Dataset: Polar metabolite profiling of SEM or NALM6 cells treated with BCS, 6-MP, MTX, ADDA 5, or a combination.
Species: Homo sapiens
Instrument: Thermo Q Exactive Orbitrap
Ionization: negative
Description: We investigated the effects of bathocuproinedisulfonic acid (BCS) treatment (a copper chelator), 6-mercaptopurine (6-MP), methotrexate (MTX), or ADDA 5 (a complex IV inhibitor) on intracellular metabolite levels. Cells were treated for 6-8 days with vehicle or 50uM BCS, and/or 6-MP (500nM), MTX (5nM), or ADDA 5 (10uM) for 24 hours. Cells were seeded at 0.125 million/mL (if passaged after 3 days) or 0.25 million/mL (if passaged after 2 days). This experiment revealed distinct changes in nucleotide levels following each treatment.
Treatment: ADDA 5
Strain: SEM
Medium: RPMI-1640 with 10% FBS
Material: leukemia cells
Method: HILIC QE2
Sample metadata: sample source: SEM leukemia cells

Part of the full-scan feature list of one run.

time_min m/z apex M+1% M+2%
7.98 131.036 1.8e5 - -
7.98 183.078 1.7e5 - -
7.98 432.082 1.7e5 - -
7.98 466.101 1.3e5 30 -
8.00 362.042 1.6e6 - -
8.00 380.065 6.7e5 13 -
8.00 379.068 2.2e5 - -
8.00 393.049 1.4e5 - -
8.00 476.072 1.4e5 - -
8.00 347.082 1.3e5 - -
8.01 523.132 6.4e5 33 -
8.01 270.008 2.4e5 - -
8.01 335.077 1.7e5 - -
8.01 266.998 1.6e5 - -
8.01 333.028 1.6e5 - -
8.01 130.011 1.5e5 - -
8.01 378.997 1.5e5 - -
8.02 327.047 1.8e6 17 -
8.02 351.038 1.3e5 - -
8.03 153.068 1.4e6 - -
8.03 123.058 1.1e6 - -
8.03 346.078 1.0e6 - -
8.03 380.052 7.3e5 - -
8.03 255.062 7.0e5 13 -
8.03 222.062 5.6e5 - -
8.03 376.050 5.3e5 - -
8.03 377.053 4.6e5 - -
8.03 455.040 3.9e5 28 -
8.03 397.008 2.6e5 12 -
8.03 243.062 2.6e5 - -
8.03 328.068 2.5e5 - -
8.03 189.022 2.2e5 - -
8.03 204.052 2.1e5 - -
8.03 319.067 1.9e5 - -
8.03 165.020 1.9e5 - -
8.03 345.027 1.9e5 - -
8.03 379.033 1.8e5 - -
8.03 495.080 1.8e5 - -
8.03 247.094 1.7e5 - -
8.05 542.045 1.3e5 - -
8.05 808.122 3.0e5 - -
8.05 174.013 2.8e5 - -
8.05 91.022 2.5e5 - -
8.05 111.021 2.5e5 - -
8.05 152.060 2.0e5 - -
8.05 163.016 1.6e5 - -
8.05 370.063 1.3e5 - -
8.07 403.556 3.2e5 - -
8.07 563.949 1.5e5 - -
8.08 320.063 1.8e6 14 3
8.08 229.959 7.6e5 - -
8.08 415.100 4.1e5 20 -
8.08 76.970 3.5e5 - -
8.08 110.026 3.0e5 - -
8.08 247.063 2.8e5 - -
8.08 394.080 1.4e5 - -
8.08 312.001 1.3e5 - -
8.10 291.053 1.4e6 - -
8.10 71.014 6.3e5 - -
8.10 402.991 5.6e5 19 -
8.10 166.055 3.4e5 - -
8.10 231.032 1.9e5 - -
8.10 377.035 1.7e5 - -
8.10 103.007 1.6e5 - -
8.13 153.032 4.2e5 - -
8.13 121.042 4.1e5 - -
8.13 393.078 3.4e5 - -
8.13 163.080 2.5e5 - -
8.13 103.000 2.0e5 - -
8.13 275.021 1.9e5 - -
8.13 102.976 1.7e5 - -
8.13 411.089 1.6e5 - -
8.13 127.022 1.3e5 - -
8.15 373.070 2.1e6 15 -
8.15 157.063 8.1e5 - -
8.15 367.069 7.7e5 - -
8.15 372.073 6.0e5 - -
8.15 246.062 5.7e5 - -
8.15 446.991 5.4e5 18 -
8.15 141.021 5.2e5 - -
8.15 290.057 3.7e5 - -
8.15 275.002 3.5e5 31 -
8.15 341.975 3.2e5 - -
8.15 162.970 3.2e5 - -
8.15 335.064 2.5e5 - -
8.15 213.982 2.2e5 - -
8.15 370.016 2.2e5 30 -
8.15 156.031 2.0e5 - -
8.15 139.053 1.9e5 - -
8.15 328.013 1.9e5 - -
8.15 366.073 1.6e5 - -
8.15 338.050 1.6e5 - -
8.15 315.034 1.5e5 - -
8.15 292.056 1.4e5 - -
8.17 353.009 8.0e5 15 -
8.18 109.042 1.1e6 - -
8.18 71.014 8.6e5 - -
8.18 80.965 6.9e5 - -
8.18 219.051 4.5e5 - -
8.18 293.069 4.1e5 20 -
8.18 258.023 3.1e5 - -
8.18 81.046 2.2e5 - -
8.18 387.066 2.0e5 - -
8.18 202.073 1.5e5 - -
8.18 392.095 1.5e5 - -
8.18 185.113 1.4e5 - -
8.20 365.084 1.2e6 16 -
8.20 195.052 2.0e6 - -
8.20 369.013 1.7e6 - -
8.20 345.075 7.2e5 - -
8.20 349.014 4.5e5 18 -
8.20 103.008 3.7e5 - -
8.20 371.029 3.5e5 - -
8.20 375.085 3.4e5 - -
8.20 344.079 2.1e5 - -
8.20 176.057 2.1e5 - -
8.20 527.127 1.5e5 - -
8.20 357.113 1.4e5 - -
8.20 314.052 1.4e5 - -
8.20 309.082 1.3e5 - -
8.22 133.016 1.9e6 - -
8.22 117.021 1.2e6 - -
8.22 428.095 8.6e5 23 -
8.22 211.002 7.8e5 - -
8.22 262.061 5.2e5 - -
8.22 305.024 4.6e5 10 -
8.22 162.972 4.6e5 - -
8.22 262.018 4.2e5 26 -
8.22 515.034 3.0e5 15 -
8.22 204.016 2.2e5 - -
8.22 181.073 2.2e5 - -
8.22 351.002 1.8e5 - -
8.24 260.993 2.1e6 - -
8.24 276.988 1.8e6 - -
8.24 275.013 8.8e5 - -
8.24 362.993 5.8e5 - -
8.24 274.000 5.2e5 - -
8.24 426.937 4.0e5 - -
8.24 641.018 2.5e5 - -
8.24 332.063 2.4e5 12 -
8.24 401.084 1.7e5 - -
8.25 339.074 2.0e6 12 -
8.25 89.024 1.7e6 - -
8.25 349.039 1.2e6 - -
8.25 202.036 6.4e5 - -
8.25 338.077 5.9e5 - -
8.25 418.995 4.1e5 - -
8.25 106.997 3.3e5 - -
8.25 343.034 3.1e5 - -
8.25 322.994 3.0e5 - -
8.25 72.993 2.4e5 - -
8.25 351.055 2.3e5 - -
8.25 199.991 2.2e5 - -
8.25 185.058 1.8e5 - -
8.25 322.078 1.5e5 - -
8.25 155.036 1.5e5 - -
8.25 253.107 1.4e5 - -
8.25 367.099 1.3e5 - -
8.27 279.040 1.7e5 - -
8.27 355.052 9.5e5 - -
8.27 329.072 9.1e5 - -
8.27 323.008 7.0e5 6 -
8.27 487.040 5.9e5 37 -
8.27 189.041 4.2e5 - -
8.27 185.970 3.6e5 - -
8.27 247.027 3.1e5 - -
8.27 271.067 2.7e5 - -
8.27 367.998 2.4e5 - -
8.27 226.047 2.2e5 - -
8.27 124.989 2.0e5 - -
8.27 353.019 1.9e5 - -
8.27 101.003 1.7e5 - -
8.27 489.055 1.6e5 - -
8.29 316.991 1.8e6 15 11
8.30 313.023 1.7e6 10 2
8.30 291.083 1.7e6 19 -
8.30 295.013 5.9e5 - -
8.30 299.062 5.8e5 - -
8.30 459.045 5.4e5 21 -
8.30 101.005 3.0e5 - -
8.30 157.013 2.9e5 - -
8.30 449.075 2.5e5 - -
8.30 203.037 2.4e5 - -
8.30 325.023 2.1e5 - -
8.30 310.056 1.6e5 - -
8.32 321.045 9.1e5 - -
8.32 307.066 1.8e5 - -
8.32 117.021 2.0e6 - -
8.32 89.024 1.8e6 - -
8.32 273.073 9.0e5 - -
8.32 185.010 3.6e5 - -
8.32 215.068 2.9e5 - -
8.32 331.078 2.3e5 - -
8.32 342.021 2.2e5 - -
8.32 391.001 2.0e5 - -
8.32 170.010 2.0e5 - -
8.32 342.979 2.0e5 - -
8.32 394.009 1.5e5 - -
8.32 376.088 1.4e5 - -
8.34 279.066 1.9e5 - -
8.35 146.019 1.1e6 - -
8.35 356.110 6.2e5 - -
8.35 154.016 5.7e5 - -
8.35 664.119 3.6e5 21 -
8.35 163.052 3.5e5 - -
8.35 279.069 3.3e5 - -
8.35 318.083 3.1e5 - -
8.35 264.061 2.5e5 - -
8.35 322.002 2.4e5 - -
8.35 126.021 2.1e5 - -
8.35 511.132 1.8e5 18 -
8.35 307.190 1.3e5 - -
8.37 357.058 1.3e6 18 -
8.37 160.992 1.3e6 - -
8.37 461.105 3.0e5 22 -
8.37 130.982 2.3e5 - -
8.37 249.042 2.1e5 - -
8.37 213.982 1.9e5 - -
8.37 337.088 1.7e5 - -
8.37 151.995 1.7e5 - -
8.37 108.005 1.6e5 - -
8.37 285.073 1.5e5 - -
8.37 244.057 1.4e5 - -
8.39 165.068 7.6e5 - -
8.39 261.072 2.4e5 - -
8.39 155.036 2.4e5 - -
8.39 151.052 2.3e5 - -
8.39 383.064 1.6e5 - -
8.39 351.094 1.6e5 - -
8.39 177.041 1.5e5 - -
8.39 262.038 1.4e5 - -
8.42 174.042 1.4e6 - -
8.42 348.057 1.3e6 13 20
8.42 145.061 1.1e6 - -
8.42 263.041 7.1e5 - -
8.42 96.970 6.2e5 - -
8.42 158.994 3.5e5 - -
8.42 156.031 3.3e5 - -
8.42 259.057 3.3e5 - -
8.42 255.062 2.9e5 - -
8.42 155.001 2.6e5 - -
8.42 352.069 2.5e5 - -
8.42 310.998 2.2e5 - -
8.42 305.032 2.1e5 - -
8.42 204.015 1.9e5 - -
8.42 114.021 1.9e5 - -
8.42 257.030 1.5e5 - -
8.42 469.030 1.5e5 - -
8.42 247.995 1.4e5 - -
8.42 354.057 1.4e5 - -
8.42 287.060 1.3e5 - -
8.44 262.056 1.0e6 - -
8.44 228.994 6.9e5 - -
8.44 100.040 3.6e5 - -
8.44 183.078 3.0e5 - -
8.44 347.062 2.7e5 - -
8.44 331.029 2.4e5 - -
8.44 322.047 2.3e5 - -
8.44 192.041 2.2e5 - -
8.44 285.049 1.9e5 - -
8.44 427.053 1.7e5 - -
8.44 333.063 1.4e5 - -
8.44 116.037 1.3e5 - -
8.46 353.053 9.1e5 - -
8.46 381.048 7.1e5 24 -
8.46 334.058 6.1e5 - -
8.46 362.054 5.6e5 - -
8.46 290.069 1.6e5 - -
8.47 288.041 1.2e6 - -
8.47 277.056 1.2e6 - -
8.47 160.026 1.0e6 - -
8.47 351.038 8.8e5 17 -
8.47 323.043 8.7e5 14 -
8.47 286.057 7.9e5 - -
8.47 118.052 7.6e5 - -
8.47 316.036 7.6e5 - -
8.47 200.021 6.6e5 - -
8.47 319.048 5.5e5 - -
8.47 217.036 3.8e5 - -
8.47 232.047 3.3e5 - -
8.47 405.068 3.2e5 - -
8.47 241.047 3.2e5 - -
8.47 352.057 2.6e5 - -
8.47 331.067 2.5e5 - -
8.47 219.051 2.5e5 - -
8.47 380.052 2.0e5 - -
8.47 350.072 2.0e5 - -
8.47 494.079 1.8e5 - -
8.47 449.105 1.7e5 - -
8.47 359.042 1.7e5 - -
8.47 448.073 1.6e5 - -
8.47 230.031 1.6e5 - -
8.47 303.055 1.6e5 - -
8.47 228.000 1.4e5 - -
8.47 363.074 1.3e5 - -
8.49 378.048 2.7e5 - -
8.49 364.069 1.4e5 - -
8.49 145.006 1.5e6 - -
8.49 249.025 1.1e6 - -
8.49 202.974 6.2e5 - -
8.49 222.992 5.0e5 - -
8.49 344.043 4.6e5 35 -
8.49 276.072 3.4e5 - -
8.49 218.031 3.4e5 - -
8.49 309.082 3.1e5 - -
8.49 244.046 2.4e5 - -
8.49 273.042 2.0e5 - -
8.49 318.052 2.0e5 - -
8.49 291.008 1.8e5 - -
8.49 305.015 1.7e5 - -
8.49 493.065 1.7e5 - -
8.51 316.068 1.6e6 21 13
8.51 297.006 1.8e5 - -
8.52 292.039 1.9e6 24 -
8.52 379.033 1.8e6 18 2
8.52 235.046 1.3e6 10 -
8.52 214.997 1.1e6 - -
8.52 298.025 9.9e5 - -
8.52 229.977 9.1e5 - -
8.52 230.067 8.6e5 18 -
8.52 375.998 5.2e5 27 -
8.52 389.052 5.1e5 - -
8.52 358.039 4.5e5 - -
8.52 353.072 3.9e5 6 -
8.52 245.078 3.4e5 - -
8.52 407.064 3.0e5 - -
8.52 283.987 2.9e5 - -
8.52 350.042 2.8e5 - -
8.52 236.078 2.7e5 - -
8.52 466.085 2.3e5 - -
8.52 217.083 2.2e5 - -
8.52 365.043 2.0e5 - -
8.52 347.043 2.0e5 - -
8.52 342.044 1.9e5 - -
8.52 390.068 1.9e5 - -
8.52 246.057 1.7e5 - -
8.52 540.084 1.7e5 - -
8.52 467.085 1.7e5 - -
8.52 253.057 1.5e5 - -
8.52 332.992 1.5e5 - -
8.52 343.049 1.4e5 - -
8.52 367.033 1.4e5 - -
8.54 313.018 6.4e5 14 55
8.54 435.058 3.1e5 - -
8.54 423.005 1.8e5 - -
8.54 182.989 1.5e6 - -
8.54 362.041 1.5e6 - -
8.54 344.031 1.5e6 - -
8.54 127.005 1.1e6 - -
8.54 390.049 1.0e6 34 -
8.54 301.037 6.0e5 4 -
8.54 86.001 5.3e5 - -
8.54 408.059 4.1e5 - -
8.54 333.027 3.7e5 - -
8.54 216.994 3.2e5 - -
8.54 403.061 2.8e5 - -
8.54 185.988 2.8e5 - -
8.54 100.012 2.5e5 - -
8.54 401.056 2.3e5 - -
8.54 346.059 2.1e5 - -
8.54 398.058 1.8e5 - -
8.54 403.033 1.7e5 - -
8.54 351.056 1.4e5 - -
8.56 297.023 2.4e5 - -
8.57 409.043 1.1e6 20 -
8.57 364.041 8.9e5 - -
8.57 378.036 4.0e5 - -
8.57 361.022 3.9e5 - -
8.57 408.047 2.9e5 - -
8.57 379.069 2.3e5 - -
8.57 363.094 2.2e5 - -
8.57 422.004 2.2e5 - -
8.57 373.078 1.9e5 - -
8.57 312.010 1.9e5 - -
8.57 523.075 1.8e5 - -
8.57 377.016 1.7e5 - -
8.57 334.089 1.6e5 - -
8.57 347.032 1.6e5 - -
8.57 298.997 1.6e5 - -
8.57 229.036 1.5e5 - -
8.57 495.080 1.5e5 - -
8.59 85.029 2.1e6 - -
8.59 134.047 4.9e5 - -
8.59 406.044 3.1e5 - -
8.59 395.083 3.0e5 - -
8.59 124.989 2.4e5 - -
8.59 405.029 2.4e5 - -
8.59 439.073 2.3e5 - -
8.59 405.047 1.6e5 - -
8.59 256.237 1.5e5 - -
8.59 331.114 1.3e5 - -
8.61 208.986 8.6e5 - -
8.61 215.033 7.5e5 - -
8.61 226.013 5.1e5 - -
8.61 512.089 2.5e5 - -
8.61 244.023 2.4e5 - -
8.61 196.986 2.3e5 - -
8.61 251.017 2.1e5 - -
8.61 515.089 2.0e5 17 -
8.61 423.059 1.7e5 - -
